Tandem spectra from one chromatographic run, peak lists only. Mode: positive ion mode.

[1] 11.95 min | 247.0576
{98.985, 999},{102.913, 32},{104.993, 90},{130.087, 270},
{145.891, 37},{173.022, 870},{247.058, 182}

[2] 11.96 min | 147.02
{86.061, 32},{87.045, 34},{101.018, 999},{123.965, 72},
{130.087, 170},{147.023, 598}

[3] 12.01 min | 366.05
{54.052, 52},{59.061, 64},{135.983, 75},{148.006, 139},
{149.998, 451},{161.014, 955},{175.030, 999},{191.971, 77},
{203.035, 305},{203.061, 130},{204.009, 150},{205.040, 262},
{205.989, 137},{206.995, 93},{219.020, 324},{220.027, 79},
{227.772, 60},{233.072, 303},{248.059, 76},{263.010, 601},
{277.062, 479},{292.125, 71},{301.090, 85},{320.044, 86},
{322.057, 89},{366.049, 375}

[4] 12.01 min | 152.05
{58.066, 135},{59.074, 205},{152.048, 999}

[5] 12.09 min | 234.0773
{112.074, 254},{144.994, 999},{234.078, 914}

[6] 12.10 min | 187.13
{83.087, 172},{88.023, 890},{104.993, 85},{105.049, 40},
{130.939, 36},{142.069, 68},{187.127, 999}

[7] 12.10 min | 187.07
{83.086, 100},{88.022, 598},{104.993, 70},{130.939, 24},
{142.069, 50},{187.072, 999}

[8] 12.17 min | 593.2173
{244.082, 34},{429.150, 104},{447.160, 268},{448.166, 21},
{574.407, 21},{593.219, 999}

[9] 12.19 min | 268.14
{98.985, 280},{104.993, 354},{136.063, 807},{182.021, 156},
{191.963, 140},{209.040, 999},{216.983, 145},{222.063, 229}

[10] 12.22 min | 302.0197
{58.066, 32},{70.066, 194},{71.930, 58},{72.938, 149},
{90.949, 159},{99.092, 37},{99.949, 53},{102.056, 41},
{112.100, 999},{114.936, 165},{116.951, 52},{117.959, 46},
{130.967, 52},{132.947, 119},{157.006, 96},{162.009, 33},
{174.010, 148},{186.046, 58},{212.024, 39},{229.999, 155},
{243.008, 188},{261.018, 54},{302.021, 943}

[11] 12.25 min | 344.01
{70.066, 34},{70.943, 36},{88.954, 33},{102.056, 35},
{112.100, 340},{112.940, 119},{172.014, 36},{228.003, 62},
{241.011, 46},{259.021, 31},{300.025, 999},{302.021, 249}

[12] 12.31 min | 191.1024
{62.061, 999},{84.045, 175},{102.056, 43},{127.088, 32},
{128.071, 347},{130.050, 178},{132.066, 68},{146.082, 109},
{149.024, 77},{156.066, 48},{173.092, 172},{174.077, 568},
{191.103, 234}

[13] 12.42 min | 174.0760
{70.066, 72},{86.061, 50},{98.985, 115},{114.056, 999},
{115.059, 62},{115.087, 116},{116.071, 51},{128.071, 372},
{158.082, 159},{174.076, 538}

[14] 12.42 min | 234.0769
{88.022, 31},{102.056, 107},{112.074, 287},{118.061, 56},
{144.993, 999},{234.078, 920}

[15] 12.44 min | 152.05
{58.066, 143},{59.074, 169},{63.951, 14},{70.019, 11},
{89.061, 19},{124.078, 12},{134.060, 14},{152.048, 999}

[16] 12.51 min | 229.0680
{52.969, 21},{83.087, 52},{88.076, 32},{229.068, 999}

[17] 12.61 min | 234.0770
{112.074, 239},{144.994, 969},{234.078, 999}

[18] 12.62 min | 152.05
{58.066, 104},{59.074, 154},{80.016, 12},{80.980, 14},
{85.976, 13},{87.890, 14},{93.071, 15},{114.021, 14},
{134.061, 27},{147.838, 14},{152.048, 999}

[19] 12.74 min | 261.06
{74.056, 48},{115.052, 48},{149.024, 285},{157.048, 232},
{198.077, 51},{243.048, 513},{261.059, 999}

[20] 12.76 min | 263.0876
{104.993, 204},{130.051, 999},{228.088, 47},{235.093, 60},
{245.114, 88},{263.090, 122}

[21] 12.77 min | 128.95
{62.983, 999},{70.066, 209},{86.097, 276},{112.076, 220}

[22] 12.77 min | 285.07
{76.907, 19},{94.894, 17},{257.075, 132},{268.176, 22},
{285.070, 999}

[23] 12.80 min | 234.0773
{112.074, 302},{118.062, 55},{144.993, 920},{234.078, 999}

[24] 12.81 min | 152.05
{58.066, 146},{59.074, 155},{66.923, 15},{82.934, 14},
{107.086, 19},{152.048, 999}

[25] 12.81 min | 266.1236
{87.045, 38},{230.103, 165},{241.987, 34},{248.114, 999},
{248.139, 34},{249.116, 36},{266.124, 246}

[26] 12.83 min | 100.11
{55.055, 234},{56.966, 115},{58.030, 34},{59.062, 999},
{71.953, 39},{83.086, 613},{100.113, 172}

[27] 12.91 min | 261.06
{57.071, 44},{60.952, 35},{149.024, 313},{157.048, 229},
{230.738, 49},{243.048, 999},{261.059, 632}

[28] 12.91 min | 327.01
{98.985, 999},{174.993, 537},{251.001, 214}

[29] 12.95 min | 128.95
{62.983, 999},{84.045, 188}

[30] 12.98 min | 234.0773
{88.022, 56},{112.074, 324},{144.040, 58},{144.993, 921},
{234.078, 999}

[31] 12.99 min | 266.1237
{98.061, 36},{116.071, 35},{182.082, 62},{230.103, 146},
{248.114, 999},{249.117, 52},{266.124, 292}

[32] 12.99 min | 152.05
{58.066, 142},{59.074, 178},{108.999, 17},{134.060, 27},
{152.048, 999}

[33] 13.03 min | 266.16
{98.061, 32},{182.082, 42},{230.103, 155},{248.114, 999},
{249.117, 76},{266.161, 385}

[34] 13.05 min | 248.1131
{86.061, 101},{87.045, 27},{97.029, 28},{98.061, 100},
{104.072, 25},{116.071, 41},{182.082, 135},{212.092, 29},
{212.871, 21},{230.103, 261},{248.114, 999}

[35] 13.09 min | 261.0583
{149.024, 345},{157.048, 252},{181.048, 73},{243.048, 999},
{261.059, 598}

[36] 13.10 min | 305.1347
{186.077, 999},{187.080, 32},{211.109, 162},{219.175, 124},
{269.114, 307},{270.115, 30},{305.135, 932}

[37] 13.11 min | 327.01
{98.985, 999},{174.993, 542},{208.059, 165},{225.086, 48},
{250.089, 36},{251.001, 171},{305.266, 34},{309.107, 345}

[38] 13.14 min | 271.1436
{60.057, 107},{212.096, 999},{271.143, 105}

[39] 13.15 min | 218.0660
{130.051, 37},{136.040, 21},{155.071, 93},{172.061, 36},
{173.081, 79},{182.045, 162},{200.056, 693},{218.067, 999}

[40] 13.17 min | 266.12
{230.103, 96},{248.114, 999},{249.117, 60}

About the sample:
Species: Cellulomonas_sp
Instrument: Q Exactive
Preparation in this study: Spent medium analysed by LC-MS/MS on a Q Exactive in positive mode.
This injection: method: Q Exactive, positive mode, LC-MS/MS; strain: URHD0024; material: spent medium; treatment: bacterial isolate incubation in plant exudates
Project: Avena isolates exudates uptake
Keywords: Avena, isolates, exudates, uptake
